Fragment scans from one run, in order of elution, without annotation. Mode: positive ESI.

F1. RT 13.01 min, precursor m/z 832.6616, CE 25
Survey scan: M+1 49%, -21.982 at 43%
184.0729 2
832.6605 100

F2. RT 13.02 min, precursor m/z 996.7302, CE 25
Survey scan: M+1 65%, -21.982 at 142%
184.0729 3
834.6772 1
996.7280 100

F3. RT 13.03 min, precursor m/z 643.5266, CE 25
643.5882 100

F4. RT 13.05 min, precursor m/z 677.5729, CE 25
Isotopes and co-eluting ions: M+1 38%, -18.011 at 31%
677.5622 100

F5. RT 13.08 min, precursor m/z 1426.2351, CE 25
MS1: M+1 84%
806.6460 6
832.6616 100

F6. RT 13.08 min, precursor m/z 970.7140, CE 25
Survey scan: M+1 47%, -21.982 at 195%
184.0728 3
808.6611 1
970.7130 100

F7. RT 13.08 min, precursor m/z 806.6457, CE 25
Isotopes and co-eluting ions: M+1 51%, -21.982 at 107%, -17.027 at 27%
184.0728 2
806.6449 100

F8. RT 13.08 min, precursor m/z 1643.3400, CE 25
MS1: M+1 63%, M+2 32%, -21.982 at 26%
184.0728 3
832.6612 100
833.6645 100

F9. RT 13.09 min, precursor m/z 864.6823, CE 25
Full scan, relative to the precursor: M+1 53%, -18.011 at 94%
86.0967 9
146.9814 18
184.0728 100
659.5952 6
681.5775 22
805.5694 14

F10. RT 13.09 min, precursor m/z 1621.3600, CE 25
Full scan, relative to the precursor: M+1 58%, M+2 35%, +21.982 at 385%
184.0729 19
264.2679 100
265.2714 24
630.6161 26
631.6200 19
654.6136 25
778.6050 36
792.6689 24
793.6717 22
837.6789 42

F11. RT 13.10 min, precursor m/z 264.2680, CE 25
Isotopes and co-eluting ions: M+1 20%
82.0655 1
264.2679 100

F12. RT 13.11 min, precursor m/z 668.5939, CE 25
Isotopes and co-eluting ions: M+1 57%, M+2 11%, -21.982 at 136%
668.5933 100

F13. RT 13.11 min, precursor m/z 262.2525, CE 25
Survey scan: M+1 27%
82.0655 1
262.2521 100

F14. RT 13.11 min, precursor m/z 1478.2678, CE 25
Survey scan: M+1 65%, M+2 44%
832.6613 100
833.6605 2

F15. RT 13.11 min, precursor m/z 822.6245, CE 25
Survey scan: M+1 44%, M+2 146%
120.9660 4
146.9815 5
164.0079 11
184.0729 30
292.2988 4
659.5966 5
681.5770 9
763.5591 11
779.5547 4
822.6186 100

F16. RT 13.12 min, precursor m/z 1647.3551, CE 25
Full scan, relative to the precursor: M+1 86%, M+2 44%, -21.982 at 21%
86.0957 13
146.9815 11
184.0729 12
653.6047 5
654.6140 61
777.5927 8
778.6057 84
835.6669 9
836.6682 10
837.6794 100

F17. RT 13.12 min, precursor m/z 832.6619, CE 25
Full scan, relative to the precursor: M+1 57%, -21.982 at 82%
184.0728 1
832.6610 100

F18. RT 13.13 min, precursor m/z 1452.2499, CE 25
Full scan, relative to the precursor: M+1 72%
806.6456 100
832.6617 11

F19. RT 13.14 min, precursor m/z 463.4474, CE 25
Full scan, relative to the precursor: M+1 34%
407.3835 1
463.4468 100

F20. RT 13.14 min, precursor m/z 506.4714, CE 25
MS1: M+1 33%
506.4705 100

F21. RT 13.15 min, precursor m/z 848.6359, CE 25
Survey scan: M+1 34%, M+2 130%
86.0967 4
146.9813 3
164.0076 3
184.0729 46
185.0763 5
186.0779 2
665.5862 2
707.5899 3
789.5758 7
848.6376 100

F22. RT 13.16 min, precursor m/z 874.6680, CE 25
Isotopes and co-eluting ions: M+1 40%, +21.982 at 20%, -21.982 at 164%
86.0968 5
146.9814 3
184.0729 100
691.6005 3
806.6459 5
815.5901 9
874.6636 17

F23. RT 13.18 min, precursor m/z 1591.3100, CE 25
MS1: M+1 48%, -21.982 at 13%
184.0729 13
806.6460 100
807.6494 99

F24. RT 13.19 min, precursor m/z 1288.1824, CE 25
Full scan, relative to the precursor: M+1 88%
642.5782 58
668.5938 100

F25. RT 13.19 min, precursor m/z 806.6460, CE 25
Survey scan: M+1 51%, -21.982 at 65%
806.6456 100

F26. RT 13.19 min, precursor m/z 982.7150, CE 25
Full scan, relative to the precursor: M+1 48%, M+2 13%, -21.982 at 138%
820.6604 1
982.7134 100

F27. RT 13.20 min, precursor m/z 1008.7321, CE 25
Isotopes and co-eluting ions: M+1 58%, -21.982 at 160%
846.6757 1
1008.7289 100

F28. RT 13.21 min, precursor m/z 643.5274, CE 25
643.5839 100

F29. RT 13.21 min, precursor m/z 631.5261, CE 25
252.2682 11
253.2715 7
262.2524 30
263.2557 42
264.2677 100
265.2715 79
282.2779 18
283.2816 13
613.6089 27
631.5277 98

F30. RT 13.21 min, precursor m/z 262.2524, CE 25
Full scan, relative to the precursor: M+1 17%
82.0656 1
262.2524 100

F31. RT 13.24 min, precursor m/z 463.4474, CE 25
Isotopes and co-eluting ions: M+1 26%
407.3859 1
463.4470 100

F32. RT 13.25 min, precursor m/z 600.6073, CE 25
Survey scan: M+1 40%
250.2523 21
252.2681 5
264.2678 100
278.2835 2
600.6063 20

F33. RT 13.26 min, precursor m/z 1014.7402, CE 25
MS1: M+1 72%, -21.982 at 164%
184.0728 1
852.7050 1
1014.7395 100

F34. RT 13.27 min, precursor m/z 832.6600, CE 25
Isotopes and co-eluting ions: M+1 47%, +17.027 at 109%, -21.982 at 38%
184.0729 7
185.0764 1
385.2725 1
832.6613 100

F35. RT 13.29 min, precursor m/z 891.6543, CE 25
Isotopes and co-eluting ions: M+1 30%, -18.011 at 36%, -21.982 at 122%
86.0968 20
146.9814 21
184.0729 34
292.0396 5
640.5986 83
708.5967 19
764.5900 100
823.6629 94
832.5854 13
891.6528 27

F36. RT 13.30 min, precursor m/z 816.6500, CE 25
86.0968 3
184.0728 100
185.0765 10

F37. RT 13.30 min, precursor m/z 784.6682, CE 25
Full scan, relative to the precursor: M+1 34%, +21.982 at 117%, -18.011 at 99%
86.0968 5
124.9998 2
146.9816 3
184.0728 100
185.0764 8
264.2680 13
601.6085 3
604.6012 2
643.6016 4
784.6664 7

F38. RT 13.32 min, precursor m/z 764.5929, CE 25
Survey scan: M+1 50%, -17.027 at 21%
146.9814 15
600.6060 3
640.5981 100
764.5899 66

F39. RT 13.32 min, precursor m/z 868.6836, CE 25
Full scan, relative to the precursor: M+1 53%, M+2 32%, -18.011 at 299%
86.0967 7
146.9815 7
184.0728 100
809.5792 17

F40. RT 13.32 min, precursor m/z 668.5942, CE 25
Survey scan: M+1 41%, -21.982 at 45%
264.2682 2
265.2519 1
282.2785 3
300.2893 2
311.2932 2
318.2997 1
384.3819 2
632.6321 1
650.6436 8
668.5897 100

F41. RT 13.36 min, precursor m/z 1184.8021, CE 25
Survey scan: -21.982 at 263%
1022.7448 10
1184.7983 100

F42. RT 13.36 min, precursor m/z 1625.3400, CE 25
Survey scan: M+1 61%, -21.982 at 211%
86.0968 27
146.9816 13
184.0730 8
198.0886 7
640.5988 71
641.6026 56
764.5906 93
765.5933 75
823.6638 100
824.6666 93

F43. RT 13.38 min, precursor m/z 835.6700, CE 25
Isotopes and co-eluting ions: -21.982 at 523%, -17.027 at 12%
86.0968 17
146.9815 12
184.0730 28
185.0765 5
612.6057 2
652.5991 100
776.5910 78
835.6718 87

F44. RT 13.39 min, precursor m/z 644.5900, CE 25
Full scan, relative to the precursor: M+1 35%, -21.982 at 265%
262.2523 2
264.2685 1
278.2838 3
296.2944 1
626.6249 1
644.5946 100

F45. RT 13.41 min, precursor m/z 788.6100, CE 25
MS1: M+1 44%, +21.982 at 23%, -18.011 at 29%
86.0968 3
184.0728 100
185.0762 4
788.6176 5

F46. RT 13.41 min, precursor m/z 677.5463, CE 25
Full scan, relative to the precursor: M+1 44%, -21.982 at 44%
677.5460 100

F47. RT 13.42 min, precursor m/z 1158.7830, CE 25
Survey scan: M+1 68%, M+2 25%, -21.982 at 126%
996.7295 11
1158.7811 100

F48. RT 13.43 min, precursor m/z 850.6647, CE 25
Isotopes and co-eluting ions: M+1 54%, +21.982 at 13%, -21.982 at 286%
86.0968 12
97.1014 2
146.9815 14
184.0730 100
645.6174 6
666.6130 2
667.6152 23
791.5966 39
850.6653 40

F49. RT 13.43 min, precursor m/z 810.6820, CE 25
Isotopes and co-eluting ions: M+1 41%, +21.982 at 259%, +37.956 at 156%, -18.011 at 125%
86.0968 23
146.9815 58
184.0730 88
262.2523 100
264.2680 30
605.5467 15
627.5325 30
627.5872 19
630.6165 22
751.5478 41

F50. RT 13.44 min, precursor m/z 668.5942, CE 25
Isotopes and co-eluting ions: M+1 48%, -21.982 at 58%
650.6402 1
668.5933 100

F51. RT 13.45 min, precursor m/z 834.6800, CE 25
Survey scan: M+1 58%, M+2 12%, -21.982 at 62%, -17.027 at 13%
184.0729 4
415.3194 1
834.6762 100

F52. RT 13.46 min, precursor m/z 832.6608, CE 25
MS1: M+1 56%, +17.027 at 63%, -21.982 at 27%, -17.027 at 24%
86.0968 1
184.0729 24
185.0764 4
186.0775 1
239.0943 1
299.0607 2
355.0691 3
385.2728 3
448.3559 1
832.6617 100

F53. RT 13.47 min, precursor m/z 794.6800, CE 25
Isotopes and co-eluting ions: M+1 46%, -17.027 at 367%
184.0729 14
252.2680 11
264.2679 100
282.2786 8
368.3876 3
602.6229 3
614.6220 9
616.6370 4
632.6324 8
735.5278 3

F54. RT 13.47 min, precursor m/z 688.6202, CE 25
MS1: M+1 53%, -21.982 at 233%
688.6197 100

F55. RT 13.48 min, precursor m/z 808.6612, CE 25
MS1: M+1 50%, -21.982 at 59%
86.0968 1
146.9814 2
184.0730 3
603.5365 1
625.5146 2
749.5069 1
808.6614 100

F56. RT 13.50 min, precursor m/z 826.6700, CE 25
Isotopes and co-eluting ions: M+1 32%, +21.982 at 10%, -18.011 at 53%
86.0967 4
184.0728 100
767.5847 4
826.6630 8

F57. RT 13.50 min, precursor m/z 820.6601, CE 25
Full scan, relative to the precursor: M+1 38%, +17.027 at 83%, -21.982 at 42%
86.0967 1
146.9818 1
184.0729 19
761.5446 1
820.6611 100

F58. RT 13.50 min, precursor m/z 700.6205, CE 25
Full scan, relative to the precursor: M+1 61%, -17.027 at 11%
81.0700 46
89.0600 42
95.0858 90
184.0737 100
244.0842 41
311.2595 45
313.2747 63
337.2758 39
387.3084 79
444.3605 48

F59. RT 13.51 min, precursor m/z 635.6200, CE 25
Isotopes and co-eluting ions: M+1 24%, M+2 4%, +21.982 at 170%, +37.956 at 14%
250.2523 75
251.2557 56
253.2710 12
264.2680 100
265.2714 90
266.2747 17
282.2788 15
283.2819 13
599.5941 15
617.6052 39

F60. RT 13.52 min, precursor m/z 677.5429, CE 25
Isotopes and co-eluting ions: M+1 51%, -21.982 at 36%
677.5539 100

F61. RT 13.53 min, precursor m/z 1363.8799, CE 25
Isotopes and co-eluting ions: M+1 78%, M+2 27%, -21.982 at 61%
388.1223 1
998.7449 14
1159.7853 1
1160.7953 4
1363.8773 100

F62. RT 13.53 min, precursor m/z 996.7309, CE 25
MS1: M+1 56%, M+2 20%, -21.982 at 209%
184.0729 1
365.1044 1
834.6794 1
996.7286 100

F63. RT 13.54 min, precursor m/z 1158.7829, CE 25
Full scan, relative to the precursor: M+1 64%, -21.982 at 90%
996.7294 9
1158.7819 100

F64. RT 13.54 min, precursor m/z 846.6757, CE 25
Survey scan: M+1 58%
86.0968 1
146.9816 1
184.0729 27
661.6125 1
787.5844 2
846.6766 100

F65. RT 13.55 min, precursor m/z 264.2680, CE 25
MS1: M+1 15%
82.0655 1
264.2679 100

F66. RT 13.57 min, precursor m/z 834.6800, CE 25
167.0551 10
184.0729 19
239.0944 19
299.0609 24
300.0614 13
301.0587 11
355.0692 37
356.0698 23
357.0673 30
834.6768 100

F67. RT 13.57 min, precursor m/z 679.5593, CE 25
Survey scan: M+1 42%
184.0730 10
238.2528 10
250.2524 100
251.2557 15
264.2679 93
265.2719 13
268.2622 14
598.5903 12
616.6010 58
617.6046 27

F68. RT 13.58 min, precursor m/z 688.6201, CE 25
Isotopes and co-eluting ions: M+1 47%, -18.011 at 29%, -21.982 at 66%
688.6195 100

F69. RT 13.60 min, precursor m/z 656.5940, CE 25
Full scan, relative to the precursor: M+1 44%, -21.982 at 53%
656.5933 100

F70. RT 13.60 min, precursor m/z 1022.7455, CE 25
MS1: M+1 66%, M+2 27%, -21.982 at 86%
860.6928 1
1022.7435 100

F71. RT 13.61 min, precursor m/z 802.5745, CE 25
86.0967 3
184.0728 100

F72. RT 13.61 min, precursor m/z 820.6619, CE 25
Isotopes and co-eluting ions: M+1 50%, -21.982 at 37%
184.0728 1
820.6602 100

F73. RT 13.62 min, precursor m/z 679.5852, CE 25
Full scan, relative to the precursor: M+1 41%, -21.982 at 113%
250.2523 1
264.2687 1
616.6050 1
679.5808 100

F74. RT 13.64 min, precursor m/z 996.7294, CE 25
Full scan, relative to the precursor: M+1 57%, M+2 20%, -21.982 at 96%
834.6780 1
996.7286 100

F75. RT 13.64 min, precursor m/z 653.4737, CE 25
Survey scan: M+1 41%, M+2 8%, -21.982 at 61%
236.2353 1
250.2520 3
264.2669 1
513.3174 1
590.5880 2
591.5874 1
635.6478 1
653.4685 100

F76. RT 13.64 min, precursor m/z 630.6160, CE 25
264.2680 96
282.2793 46
333.1691 86
612.6070 100

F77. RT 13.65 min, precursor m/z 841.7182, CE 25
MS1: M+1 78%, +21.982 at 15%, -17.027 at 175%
86.0967 4
184.0728 100

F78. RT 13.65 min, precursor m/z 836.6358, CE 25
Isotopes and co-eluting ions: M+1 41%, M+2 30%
86.0968 3
146.9814 6
164.0074 1
184.0731 5
652.6038 1
653.6063 12
654.6146 1
695.5947 1
777.5906 12
836.6364 100

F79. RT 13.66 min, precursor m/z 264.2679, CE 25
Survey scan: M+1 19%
82.0656 2
264.2678 100

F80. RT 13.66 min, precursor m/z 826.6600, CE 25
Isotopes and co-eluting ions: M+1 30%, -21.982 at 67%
86.0967 5
146.9814 3
184.0728 100
643.6176 7
685.6113 2
767.6037 9
826.6714 14

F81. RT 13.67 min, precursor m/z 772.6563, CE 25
86.0967 3
184.0728 100

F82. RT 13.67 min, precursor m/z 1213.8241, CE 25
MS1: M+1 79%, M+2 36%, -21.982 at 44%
568.1824 1
1010.7454 6
1213.8241 100

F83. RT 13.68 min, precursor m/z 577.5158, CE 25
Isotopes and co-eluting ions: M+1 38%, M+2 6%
81.0702 1
83.0860 1
95.0858 2
97.1010 1
109.1011 1
121.1008 1
123.1160 1
239.2364 1
577.5151 100

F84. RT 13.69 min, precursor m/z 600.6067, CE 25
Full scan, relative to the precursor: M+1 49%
250.2522 19
264.2678 100
600.6058 14

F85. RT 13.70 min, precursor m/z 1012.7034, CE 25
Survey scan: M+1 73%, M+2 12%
184.0728 3
261.0276 3
279.0380 4
321.0490 1
492.3716 1
654.4227 2
1012.7026 100

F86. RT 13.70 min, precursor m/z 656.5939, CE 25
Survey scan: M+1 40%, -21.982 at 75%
439.3791 1
656.5931 100

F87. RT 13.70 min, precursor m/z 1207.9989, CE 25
577.5150 27
653.4734 100

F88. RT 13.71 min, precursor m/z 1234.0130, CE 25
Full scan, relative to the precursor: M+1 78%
184.0723 3
603.5306 55
653.4736 100

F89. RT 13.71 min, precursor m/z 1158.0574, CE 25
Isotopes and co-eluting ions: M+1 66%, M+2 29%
577.5151 44
603.5305 100

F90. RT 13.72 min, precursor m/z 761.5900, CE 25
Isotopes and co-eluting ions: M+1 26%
86.0967 3
184.0728 100
185.0764 14
620.6049 4
761.5852 7

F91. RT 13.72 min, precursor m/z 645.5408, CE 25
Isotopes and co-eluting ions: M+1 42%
83.0858 1
97.1016 1
263.2558 1
264.2674 1
265.2729 1
313.2730 1
645.5380 100

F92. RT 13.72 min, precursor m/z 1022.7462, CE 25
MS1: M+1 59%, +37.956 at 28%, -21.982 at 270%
184.0729 1
264.2681 1
265.2711 1
860.6991 1
954.6398 1
1022.7445 100

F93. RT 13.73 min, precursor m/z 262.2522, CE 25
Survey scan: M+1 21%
82.0657 1
262.2523 100

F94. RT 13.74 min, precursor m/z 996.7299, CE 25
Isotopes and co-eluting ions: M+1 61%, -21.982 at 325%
834.6801 1
996.7285 100

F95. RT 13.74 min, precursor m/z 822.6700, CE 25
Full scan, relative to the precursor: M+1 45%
86.0968 4
184.0728 100
822.6696 19

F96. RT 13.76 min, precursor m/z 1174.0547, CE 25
204.0870 2
264.2678 4
577.5152 40
619.5256 100
646.6458 2

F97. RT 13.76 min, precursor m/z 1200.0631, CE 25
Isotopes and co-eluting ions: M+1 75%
577.5161 4
603.5305 87
619.5256 100
645.5414 21

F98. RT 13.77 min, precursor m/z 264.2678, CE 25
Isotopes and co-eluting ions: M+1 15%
82.0654 1
264.2679 100

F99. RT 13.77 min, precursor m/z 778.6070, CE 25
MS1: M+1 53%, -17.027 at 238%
146.9814 14
184.0729 3
614.6212 3
654.6135 100
778.6056 62

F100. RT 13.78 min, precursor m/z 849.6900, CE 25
86.0968 8
146.9817 2
162.9556 2
184.0728 100
185.0764 13
186.0779 4
666.6133 6
790.5954 5
849.6807 13

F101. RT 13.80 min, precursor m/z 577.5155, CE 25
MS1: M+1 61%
81.0703 2
83.0859 3
85.1016 2
95.0858 4
97.1014 2
109.1013 2
135.1165 1
239.2363 1
265.2511 1
577.5151 100

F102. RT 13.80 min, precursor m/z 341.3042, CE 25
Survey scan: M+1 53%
81.0703 5
83.0860 5
85.1015 9
95.0858 9
97.1014 5
109.1013 6
111.1168 3
123.1168 3
285.2783 4
341.3042 100

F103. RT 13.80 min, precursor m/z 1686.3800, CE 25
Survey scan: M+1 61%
86.0968 4
104.1072 2
184.0728 100
185.0764 6
815.6979 2
816.7016 2
870.6926 4
871.6961 5

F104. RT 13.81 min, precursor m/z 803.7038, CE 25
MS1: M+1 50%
86.0968 3
124.9997 2
184.0728 100
185.0764 6

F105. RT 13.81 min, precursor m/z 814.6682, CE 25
86.0967 4
184.0728 100

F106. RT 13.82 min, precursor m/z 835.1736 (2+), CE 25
86.0967 16
518.8593 13
614.6221 28
632.6325 28
633.6357 12
805.1348 19
805.6360 24
835.1727 100
977.6371 38
978.6398 20

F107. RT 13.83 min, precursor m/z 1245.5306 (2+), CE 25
86.0967 15
146.9814 5
184.0729 4
654.6142 52
655.6177 20
778.6061 80
779.6095 35
837.6793 100
838.6830 48
839.6874 6

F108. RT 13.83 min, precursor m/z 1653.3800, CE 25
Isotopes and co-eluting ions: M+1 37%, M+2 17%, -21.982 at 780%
86.0967 26
146.9814 11
198.0885 8
654.6140 79
655.6176 57
778.6060 95
779.6094 72
837.6792 100
838.6828 88
839.6853 5

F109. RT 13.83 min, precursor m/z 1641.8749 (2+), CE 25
86.0967 12
104.1071 14
184.0728 100
198.0885 17
778.6063 17
826.6828 10
827.1839 10
837.6798 24
1234.5267 11
1641.8693 11

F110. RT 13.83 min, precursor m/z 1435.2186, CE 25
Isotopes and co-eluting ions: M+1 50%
86.0967 20
146.9813 13
184.0723 3
654.6147 67
655.6172 71
778.6063 78
778.7701 4
779.6097 88
837.6795 81
838.6827 100

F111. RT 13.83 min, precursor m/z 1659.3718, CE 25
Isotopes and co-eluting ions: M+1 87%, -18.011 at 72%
86.0968 4
104.1072 3
184.0728 100
185.0764 3
815.6982 4
844.6771 8
1659.3700 2

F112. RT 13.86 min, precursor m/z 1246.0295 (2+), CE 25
86.0967 17
654.6142 55
655.6176 39
656.6215 8
778.6062 84
779.6096 67
780.6130 16
837.6794 100
838.6829 88
839.6859 24

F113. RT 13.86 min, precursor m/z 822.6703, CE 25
86.0968 4
184.0729 100
822.6746 6

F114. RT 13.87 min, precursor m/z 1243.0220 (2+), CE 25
86.0967 18
104.1071 22
632.6321 18
805.6357 20
834.6725 40
835.1728 100
835.6732 54
977.6369 22
978.6400 18
1243.0135 63

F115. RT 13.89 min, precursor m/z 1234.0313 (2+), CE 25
86.0968 14
104.1071 17
184.0729 100
654.6140 10
778.6061 16
826.6841 18
827.1839 24
837.6799 20
961.6600 10
1234.0385 18

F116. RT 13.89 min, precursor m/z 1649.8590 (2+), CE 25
86.0968 32
104.1071 41
184.0729 49
198.0885 55
834.6719 100
835.1725 96
977.6376 32
1242.0171 32
1242.5198 60
1649.8605 29

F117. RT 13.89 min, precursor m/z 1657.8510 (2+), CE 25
86.0968 5
104.1071 4
184.0728 100
185.0764 6
378.9871 3
438.0605 9
815.6984 5
816.7015 4
842.7090 3
1051.6757 3

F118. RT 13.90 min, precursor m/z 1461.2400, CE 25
86.0967 26
146.9811 12
184.0734 3
216.1126 3
654.6139 80
655.6192 71
778.6061 89
779.6088 93
837.6791 91
838.6832 100

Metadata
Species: Homo sapiens
Instrument: ABI Sciex 6600 TripleTOF
Strain: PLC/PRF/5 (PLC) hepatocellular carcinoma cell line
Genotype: circLARP2 knockout
Material: Cultured cells
Sample: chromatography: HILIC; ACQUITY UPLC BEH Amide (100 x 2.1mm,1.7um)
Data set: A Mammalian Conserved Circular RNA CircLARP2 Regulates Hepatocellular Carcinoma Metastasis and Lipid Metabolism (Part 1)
